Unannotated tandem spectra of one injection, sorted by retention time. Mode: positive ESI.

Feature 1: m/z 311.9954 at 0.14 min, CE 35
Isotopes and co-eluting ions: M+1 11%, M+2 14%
  m/z: 177.0378 | I: 4
  m/z: 179.0394 | I: 3
  m/z: 203.9879 | I: 17
  m/z: 205.9660 | I: 9
  m/z: 209.0916 | I: 3
  m/z: 210.0995 | I: 4
  m/z: 211.1616 | I: 4
  m/z: 241.9724 | I: 2
  m/z: 246.0216 | I: 52
  m/z: 247.0999 | I: 11
  m/z: 248.0430 | I: 25
  m/z: 249.0505 | I: 3
  m/z: 269.8544 | I: 53
  m/z: 283.9633 | I: 100

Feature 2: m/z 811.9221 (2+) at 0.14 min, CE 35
  m/z: 308.2612 | I: 2
  m/z: 666.3054 | I: 11
  m/z: 667.0619 | I: 4
  m/z: 680.2546 | I: 40
  m/z: 681.0380 | I: 17
  m/z: 722.8203 | I: 10
  m/z: 723.5991 | I: 5
  m/z: 728.1169 | I: 4
  m/z: 736.4404 | I: 16
  m/z: 737.1558 | I: 100
  m/z: 788.3414 | I: 15
  m/z: 789.0804 | I: 9
  m/z: 793.6542 | I: 7
  m/z: 794.4402 | I: 2
  m/z: 802.2174 | I: 7
  m/z: 995.4913 | I: 3
  m/z: 1065.5249 | I: 4
  m/z: 1066.6227 | I: 7
  m/z: 1067.5725 | I: 2
  m/z: 1164.5692 | I: 7
  m/z: 1165.5435 | I: 16
  m/z: 1166.5508 | I: 5
  m/z: 1221.5112 | I: 2
  m/z: 1222.5320 | I: 7
  m/z: 1223.5693 | I: 3

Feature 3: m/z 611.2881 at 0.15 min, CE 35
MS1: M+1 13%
  m/z: 195.0393 | I: 13
  m/z: 196.1813 | I: 8
  m/z: 224.2134 | I: 3
  m/z: 236.1468 | I: 6
  m/z: 237.2415 | I: 4
  m/z: 337.2476 | I: 3
  m/z: 365.2671 | I: 6
  m/z: 366.2305 | I: 13
  m/z: 367.1602 | I: 4
  m/z: 368.1381 | I: 7
  m/z: 369.2170 | I: 9
  m/z: 381.3052 | I: 3
  m/z: 397.2457 | I: 44
  m/z: 398.2434 | I: 92
  m/z: 399.2815 | I: 15
  m/z: 405.0317 | I: 2
  m/z: 435.2531 | I: 3
  m/z: 436.1411 | I: 7
  m/z: 437.1517 | I: 14
  m/z: 438.1658 | I: 3
  m/z: 448.2060 | I: 45
  m/z: 449.2101 | I: 100
  m/z: 450.2097 | I: 19
  m/z: 560.7462 | I: 2
  m/z: 578.2820 | I: 37
  m/z: 579.2587 | I: 7
  m/z: 592.3806 | I: 3
  m/z: 593.2675 | I: 4

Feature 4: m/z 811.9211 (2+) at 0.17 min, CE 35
  m/z: 308.1589 | I: 2
  m/z: 666.3660 | I: 8
  m/z: 667.0099 | I: 5
  m/z: 680.4233 | I: 46
  m/z: 681.3842 | I: 4
  m/z: 722.8480 | I: 11
  m/z: 723.6277 | I: 4
  m/z: 727.7849 | I: 3
  m/z: 728.4870 | I: 4
  m/z: 736.9573 | I: 100
  m/z: 738.0093 | I: 8
  m/z: 788.5237 | I: 17
  m/z: 789.5109 | I: 3
  m/z: 793.7045 | I: 9
  m/z: 794.5414 | I: 2
  m/z: 802.2236 | I: 9
  m/z: 995.4946 | I: 3
  m/z: 1065.6138 | I: 5
  m/z: 1066.5498 | I: 5
  m/z: 1164.7710 | I: 9
  m/z: 1165.5809 | I: 12
  m/z: 1166.5964 | I: 4
  m/z: 1221.7336 | I: 4
  m/z: 1222.6007 | I: 5
  m/z: 1223.6465 | I: 2

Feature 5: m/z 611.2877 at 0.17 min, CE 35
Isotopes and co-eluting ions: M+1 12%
  m/z: 174.1618 | I: 2
  m/z: 195.1711 | I: 14
  m/z: 196.2254 | I: 6
  m/z: 236.1422 | I: 6
  m/z: 237.2107 | I: 4
  m/z: 365.2585 | I: 6
  m/z: 366.2440 | I: 9
  m/z: 367.2511 | I: 4
  m/z: 368.3898 | I: 5
  m/z: 369.3076 | I: 7
  m/z: 397.2729 | I: 38
  m/z: 398.2667 | I: 87
  m/z: 399.3187 | I: 17
  m/z: 435.3494 | I: 3
  m/z: 436.3040 | I: 6
  m/z: 437.2272 | I: 12
  m/z: 448.2124 | I: 37
  m/z: 449.2263 | I: 100
  m/z: 450.2057 | I: 20
  m/z: 578.2313 | I: 29
  m/z: 579.2714 | I: 8
  m/z: 592.2269 | I: 2
  m/z: 593.3001 | I: 4

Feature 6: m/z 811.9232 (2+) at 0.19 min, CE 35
  m/z: 308.1791 | I: 3
  m/z: 666.0062 | I: 5
  m/z: 666.6269 | I: 13
  m/z: 667.5994 | I: 2
  m/z: 680.2689 | I: 43
  m/z: 681.0457 | I: 18
  m/z: 722.3674 | I: 2
  m/z: 723.1258 | I: 13
  m/z: 728.0241 | I: 5
  m/z: 728.7365 | I: 2
  m/z: 736.8080 | I: 100
  m/z: 737.5097 | I: 37
  m/z: 738.4100 | I: 2
  m/z: 788.5420 | I: 22
  m/z: 789.4044 | I: 3
  m/z: 793.3154 | I: 6
  m/z: 794.1269 | I: 6
  m/z: 802.1746 | I: 8
  m/z: 995.4094 | I: 4
  m/z: 1065.4216 | I: 5
  m/z: 1066.4609 | I: 6
  m/z: 1067.5122 | I: 4
  m/z: 1164.5715 | I: 9
  m/z: 1165.5465 | I: 18
  m/z: 1166.5686 | I: 5
  m/z: 1221.7241 | I: 3
  m/z: 1222.5725 | I: 6
  m/z: 1223.5959 | I: 3

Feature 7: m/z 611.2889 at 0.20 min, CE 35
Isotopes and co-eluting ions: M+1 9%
  m/z: 174.2136 | I: 2
  m/z: 195.0713 | I: 13
  m/z: 196.1597 | I: 6
  m/z: 224.2761 | I: 2
  m/z: 236.1667 | I: 5
  m/z: 237.1872 | I: 3
  m/z: 337.1085 | I: 2
  m/z: 365.2727 | I: 5
  m/z: 366.2264 | I: 11
  m/z: 367.2540 | I: 3
  m/z: 368.2503 | I: 5
  m/z: 369.2119 | I: 10
  m/z: 397.2499 | I: 40
  m/z: 398.2761 | I: 91
  m/z: 399.2005 | I: 17
  m/z: 435.2119 | I: 3
  m/z: 436.2566 | I: 7
  m/z: 437.2189 | I: 14
  m/z: 438.1772 | I: 3
  m/z: 448.2531 | I: 49
  m/z: 449.2312 | I: 100
  m/z: 450.2155 | I: 20
  m/z: 578.2582 | I: 28
  m/z: 579.4004 | I: 8
  m/z: 592.2068 | I: 3
  m/z: 593.2032 | I: 3

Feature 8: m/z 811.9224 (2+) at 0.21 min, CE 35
  m/z: 308.1616 | I: 3
  m/z: 665.7042 | I: 2
  m/z: 666.5827 | I: 14
  m/z: 680.2753 | I: 52
  m/z: 681.0218 | I: 17
  m/z: 682.0258 | I: 2
  m/z: 722.9982 | I: 19
  m/z: 727.7670 | I: 3
  m/z: 728.4897 | I: 5
  m/z: 736.7814 | I: 100
  m/z: 737.5557 | I: 41
  m/z: 788.4217 | I: 21
  m/z: 789.0615 | I: 9
  m/z: 793.6133 | I: 11
  m/z: 794.3777 | I: 2
  m/z: 802.0026 | I: 5
  m/z: 802.6520 | I: 3
  m/z: 994.4224 | I: 3
  m/z: 995.4560 | I: 4
  m/z: 1065.4893 | I: 4
  m/z: 1066.4854 | I: 8
  m/z: 1067.5432 | I: 2
  m/z: 1164.5021 | I: 8
  m/z: 1165.5095 | I: 20
  m/z: 1166.5516 | I: 6
  m/z: 1221.5483 | I: 3
  m/z: 1222.5524 | I: 8
  m/z: 1223.6083 | I: 3

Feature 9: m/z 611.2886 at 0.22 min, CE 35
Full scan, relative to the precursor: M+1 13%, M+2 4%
  m/z: 174.1546 | I: 2
  m/z: 195.0917 | I: 17
  m/z: 196.1547 | I: 6
  m/z: 224.1428 | I: 2
  m/z: 236.1736 | I: 6
  m/z: 237.1526 | I: 4
  m/z: 337.3195 | I: 2
  m/z: 348.3661 | I: 2
  m/z: 365.2614 | I: 7
  m/z: 366.2372 | I: 13
  m/z: 367.2188 | I: 5
  m/z: 368.2148 | I: 7
  m/z: 369.2087 | I: 11
  m/z: 397.2575 | I: 45
  m/z: 398.2781 | I: 93
  m/z: 399.3253 | I: 21
  m/z: 436.2928 | I: 8
  m/z: 437.2057 | I: 12
  m/z: 438.2532 | I: 3
  m/z: 448.1750 | I: 43
  m/z: 449.2152 | I: 100
  m/z: 450.2517 | I: 25
  m/z: 577.3910 | I: 3
  m/z: 578.2852 | I: 29
  m/z: 579.2689 | I: 11
  m/z: 592.2523 | I: 2
  m/z: 593.2664 | I: 4

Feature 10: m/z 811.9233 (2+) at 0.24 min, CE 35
  m/z: 665.9702 | I: 3
  m/z: 666.6214 | I: 9
  m/z: 680.2361 | I: 38
  m/z: 680.9250 | I: 12
  m/z: 681.5541 | I: 4
  m/z: 722.8851 | I: 11
  m/z: 723.5683 | I: 4
  m/z: 728.0831 | I: 5
  m/z: 736.9493 | I: 100
  m/z: 737.8869 | I: 6
  m/z: 788.3672 | I: 13
  m/z: 789.0944 | I: 5
  m/z: 793.3811 | I: 3
  m/z: 794.0145 | I: 7
  m/z: 801.8750 | I: 3
  m/z: 802.5565 | I: 4
  m/z: 995.5327 | I: 3
  m/z: 1065.5692 | I: 3
  m/z: 1066.5601 | I: 6
  m/z: 1164.5706 | I: 7
  m/z: 1165.5466 | I: 15
  m/z: 1166.6326 | I: 6
  m/z: 1221.6311 | I: 2
  m/z: 1222.5767 | I: 5

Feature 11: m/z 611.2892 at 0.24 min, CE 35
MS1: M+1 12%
  m/z: 195.1109 | I: 11
  m/z: 196.1633 | I: 6
  m/z: 224.2139 | I: 3
  m/z: 236.1966 | I: 5
  m/z: 237.1002 | I: 2
  m/z: 337.2263 | I: 2
  m/z: 365.2929 | I: 6
  m/z: 366.1789 | I: 12
  m/z: 367.0985 | I: 3
  m/z: 368.1866 | I: 9
  m/z: 369.2016 | I: 8
  m/z: 370.2136 | I: 3
  m/z: 397.1782 | I: 40
  m/z: 398.2179 | I: 87
  m/z: 399.3054 | I: 24
  m/z: 414.3429 | I: 3
  m/z: 435.0758 | I: 2
  m/z: 436.2282 | I: 7
  m/z: 437.2964 | I: 11
  m/z: 448.1959 | I: 39
  m/z: 449.2065 | I: 100
  m/z: 450.2225 | I: 27
  m/z: 560.4185 | I: 3
  m/z: 578.1614 | I: 28
  m/z: 579.2795 | I: 12
  m/z: 592.4736 | I: 3
  m/z: 593.3342 | I: 2

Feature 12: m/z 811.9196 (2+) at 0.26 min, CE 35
  m/z: 456.1461 | I: 3
  m/z: 666.2104 | I: 13
  m/z: 666.9944 | I: 7
  m/z: 671.7933 | I: 4
  m/z: 680.2705 | I: 49
  m/z: 681.0794 | I: 31
  m/z: 722.7885 | I: 11
  m/z: 723.5503 | I: 9
  m/z: 728.1611 | I: 9
  m/z: 736.7816 | I: 100
  m/z: 737.5265 | I: 51
  m/z: 738.3622 | I: 4
  m/z: 788.3742 | I: 15
  m/z: 789.0764 | I: 15
  m/z: 793.2902 | I: 6
  m/z: 793.9682 | I: 14
  m/z: 794.7488 | I: 4
  m/z: 802.2791 | I: 11
  m/z: 995.4395 | I: 5
  m/z: 1065.5171 | I: 6
  m/z: 1066.4729 | I: 8
  m/z: 1067.4462 | I: 4
  m/z: 1164.5039 | I: 9
  m/z: 1165.5942 | I: 25
  m/z: 1166.6488 | I: 10
  m/z: 1221.5623 | I: 4
  m/z: 1222.5464 | I: 8
  m/z: 1223.6196 | I: 6

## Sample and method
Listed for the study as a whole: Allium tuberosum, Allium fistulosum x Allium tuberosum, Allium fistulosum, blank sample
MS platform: LTQ-FT (Thermo Fisher Scientific)
Sample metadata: organism: Allium fistulosum; tissue: leaf; cultivar: Nissatonegi
Study: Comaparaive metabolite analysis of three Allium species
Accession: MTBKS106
